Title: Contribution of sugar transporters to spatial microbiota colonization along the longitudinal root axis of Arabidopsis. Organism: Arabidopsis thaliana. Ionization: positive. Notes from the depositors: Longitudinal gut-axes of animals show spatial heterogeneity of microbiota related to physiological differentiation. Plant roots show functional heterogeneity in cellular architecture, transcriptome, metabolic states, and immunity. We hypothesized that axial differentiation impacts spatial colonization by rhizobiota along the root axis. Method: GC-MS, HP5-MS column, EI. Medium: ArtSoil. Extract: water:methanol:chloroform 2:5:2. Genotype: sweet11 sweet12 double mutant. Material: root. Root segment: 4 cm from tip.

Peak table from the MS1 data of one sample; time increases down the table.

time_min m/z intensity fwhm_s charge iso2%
21.15 361.1 1.7e3 3 - -
21.19 140.0 1.3e3 3 - -
21.19 159.0 6.2e3 2 1 -
21.19 70.1 4.9e3 3 - -
21.19 81.0 4.0e3 4 - -
21.19 84.0 3.6e3 3 - -
21.19 99.1 3.5e3 3 - -
21.19 173.0 3.4e3 3 - -
21.19 67.0 3.2e3 6 - -
21.19 137.0 2.1e3 4 - -
21.19 87.0 1.5e3 19 - -
21.19 121.0 1.4e3 4 - -
21.19 68.0 1.4e3 4 - -
21.19 184.0 1.3e3 3 - -
21.19 341.2 1.1e4 3 1 -
21.19 97.1 8.1e3 3 - -
21.19 71.1 7.5e3 4 - -
21.19 213.1 7.0e3 2 - -
21.19 247.1 6.2e3 2 1 -
21.19 145.0 6.0e3 2 - -
21.19 85.1 6.0e3 3 - -
21.19 98.0 5.9e3 3 - -
21.19 246.1 4.7e3 2 - -
21.19 143.0 4.4e3 2 - -
21.19 169.1 4.3e3 2 - -
21.19 139.1 4.3e3 3 - -
21.19 231.1 4.2e3 2 - -
21.19 109.1 4.1e3 3 - -
21.19 113.1 4.0e3 3 - -
21.19 229.1 4.0e3 3 - -
21.19 172.0 3.8e3 2 - -
21.19 228.1 3.2e3 2 - -
21.19 123.1 3.0e3 3 - -
21.19 82.0 2.9e3 3 - -
21.19 171.0 2.8e3 2 - -
21.19 138.1 2.4e3 3 - -
21.19 215.1 2.3e3 3 - -
21.19 110.0 1.9e3 3 - -
21.19 257.1 1.8e3 3 - -
21.19 230.1 1.7e3 3 - -
21.19 114.0 1.5e3 2 - -
21.20 357.3 9.7e3 2 1 10
21.20 129.0 8.6e3 3 - -
21.20 117.0 7.7e3 3 1 -
21.20 83.1 6.6e3 3 - -
21.20 95.1 5.1e3 3 - -
21.20 112.1 4.6e3 3 - -
21.20 170.1 3.1e3 2 - -
21.20 497.4 3.0e3 2 1 -
21.20 125.1 2.4e3 3 - -
21.20 266.2 2.4e3 3 - -
21.20 154.1 2.1e3 3 - -
21.20 210.0 2.0e3 4 - -
21.20 214.0 1.9e3 2 - -
21.20 116.0 1.6e3 3 - -
21.20 356.2 1.6e3 3 - -
21.20 132.0 5.2e3 3 - -
21.20 157.0 3.5e3 3 - -
21.20 249.0 2.0e3 4 - -
21.20 155.1 1.6e3 3 - -
21.20 198.0 1.4e3 3 - -
21.20 156.0 3.6e3 3 - -
21.21 325.2 2.6e3 3 - -
21.21 111.1 9.2e3 3 - -
21.21 150.0 2.1e3 3 - -
21.21 93.0 1.4e3 12 - -
21.21 395.4 2.6e3 2 1 -
21.21 186.0 2.0e3 1 - -
21.21 141.1 1.7e3 4 - -
21.21 107.0 1.3e3 5 - -
21.22 185.1 8.0e3 2 - -
21.22 324.2 3.7e3 1 - -
21.22 414.3 2.7e3 2 1 17
21.22 193.9 1.2e3 2 - -
21.29 232.0 2.0e3 3 - -
21.34 332.0 1.5e3 2 - -
21.40 137.0 1.6e3 2 - -
21.40 239.0 6.6e3 2 1 -
21.40 179.0 2.6e3 2 - -
21.40 205.0 3.6e3 3 - -
21.40 206.1 1.6e3 3 - -
21.41 361.1 1.8e3 6 - -
21.46 267.0 7.5e3 2 - -
21.46 339.0 2.8e3 2 - -
21.46 417.0 2.2e3 2 1 -
21.46 460.9 2.0e3 2 1 -
21.46 401.9 1.8e3 2 - -
21.46 403.0 1.8e3 2 1 -
21.46 433.1 1.7e3 2 1 -
21.46 266.0 1.5e3 2 - -
21.47 327.0 6.1e3 2 1 -
21.47 415.0 5.6e3 2 1 -
21.47 505.1 5.5e3 2 1 17
21.47 401.0 5.4e3 2 1 -
21.47 265.0 4.2e3 3 - -
21.47 324.9 3.6e3 2 1 -
21.47 279.0 3.5e3 2 - -
21.47 145.0 2.6e3 2 - -
21.47 250.9 1.6e3 3 - -
21.47 475.0 1.5e3 2 1 -
21.47 413.0 1.4e3 1 - -
21.47 369.1 8.9e3 2 1 23
21.47 205.0 3.5e3 3 - -
21.47 399.0 2.4e3 2 - -
21.47 268.0 2.4e3 2 - -
21.47 206.0 2.1e3 3 - -
21.47 577.1 1.6e3 2 - -
21.47 489.0 1.6e3 2 1 -
21.47 359.0 1.3e3 2 - -
21.47 353.0 1.2e3 1 - -
21.60 357.1 1.7e3 2 1 -
21.61 297.0 1.9e3 2 1 -
21.61 205.1 6.3e3 3 - -
21.61 239.0 1.9e3 2 - -
21.61 137.0 1.8e3 3 - -
21.61 206.1 2.9e3 3 - -
21.61 189.0 2.2e3 4 - -
21.62 291.0 1.3e3 2 - -
21.62 197.0 4.2e3 2 - -
21.62 219.0 3.1e3 3 - -
21.62 243.0 1.7e3 3 - -
21.62 203.0 1.7e3 3 - -
21.62 319.1 3.3e3 2 - -
21.62 233.0 2.2e3 2 - -
21.62 156.9 1.8e3 4 - -
21.62 306.1 1.7e3 2 - -
21.62 273.0 1.3e3 2 - -
21.63 129.0 8.5e3 2 - -
21.63 218.1 7.4e3 2 - -
21.63 318.1 5.8e3 2 - -
21.63 305.1 4.5e3 2 - -
21.63 192.0 4.5e3 2 - -
21.63 433.2 4.1e3 2 - -
21.63 230.1 3.2e3 2 - -
21.63 231.0 2.0e3 2 - -
21.63 169.0 2.0e3 3 - -
21.63 293.1 1.9e3 2 - -
21.63 100.9 1.5e3 31 - -
21.63 199.0 1.4e3 2 - -
21.63 289.1 4.5e3 2 1 -
21.63 343.1 2.8e3 2 - -
21.63 434.2 2.3e3 2 1 19
21.63 259.0 1.8e3 2 - -
21.63 320.1 1.6e3 2 - -
21.63 271.0 1.5e3 3 - -
21.63 435.2 1.3e3 2 1 -
21.77 145.0 1.4e3 2 - -
21.79 206.0 1.3e3 3 - -
21.83 295.0 1.8e3 2 - -
21.93 299.0 2.3e3 7 - -
21.94 307.1 1.3e3 2 - -
21.94 251.0 2.3e3 2 - -
21.94 187.0 2.0e3 2 - -
21.94 175.0 2.0e3 8 - -
21.94 190.1 1.9e3 2 - -
21.94 227.0 1.8e3 2 - -
21.94 215.0 1.8e3 2 - -
21.94 318.1 1.8e3 2 - -
21.94 158.0 1.5e3 3 - -
21.94 144.0 1.4e3 1 - -
21.94 128.0 1.4e3 6 - -
21.95 309.1 1.1e4 2 - -
21.95 117.0 1.0e4 2 1 -
21.95 331.1 8.9e3 2 - -
21.95 319.1 8.7e3 2 1 16
21.95 189.0 7.3e3 2 - -
21.95 245.1 7.1e3 2 1 -
21.95 231.1 6.4e3 2 - -
21.95 229.1 5.9e3 2 - -
21.95 293.1 5.7e3 2 - -
21.95 294.1 5.6e3 2 - -
21.95 157.0 5.6e3 2 - -
21.95 203.1 4.9e3 2 - -
21.95 155.0 4.6e3 2 - -
21.95 143.0 4.2e3 2 - -
21.95 236.1 4.0e3 2 - -
21.95 163.0 3.3e3 3 - -
21.95 101.0 3.2e3 2 - -
21.95 89.0 3.0e3 2 - -
21.95 252.1 3.0e3 2 - -
21.95 237.1 2.7e3 2 - -
21.95 295.0 2.6e3 2 - -
21.95 333.1 2.5e3 2 - -
21.95 259.1 2.3e3 2 1 -
21.95 247.0 2.2e3 2 1 -
21.95 234.1 2.2e3 2 - -
21.95 146.0 2.0e3 2 - -
21.95 183.0 1.9e3 2 - -
21.95 153.0 1.9e3 5 - -
21.95 391.1 1.7e3 1 1 -
21.95 311.1 1.7e3 2 1 -
21.95 102.0 1.6e3 2 - -
21.95 323.0 1.5e3 1 - -
21.95 198.9 1.3e3 2 - -
21.95 232.1 6.8e3 2 - -
21.95 235.0 5.2e3 2 - -
21.95 305.1 4.6e3 2 - -
21.95 310.1 4.2e3 1 - -
21.95 230.0 3.6e3 2 - -
21.95 332.1 3.4e3 2 - -
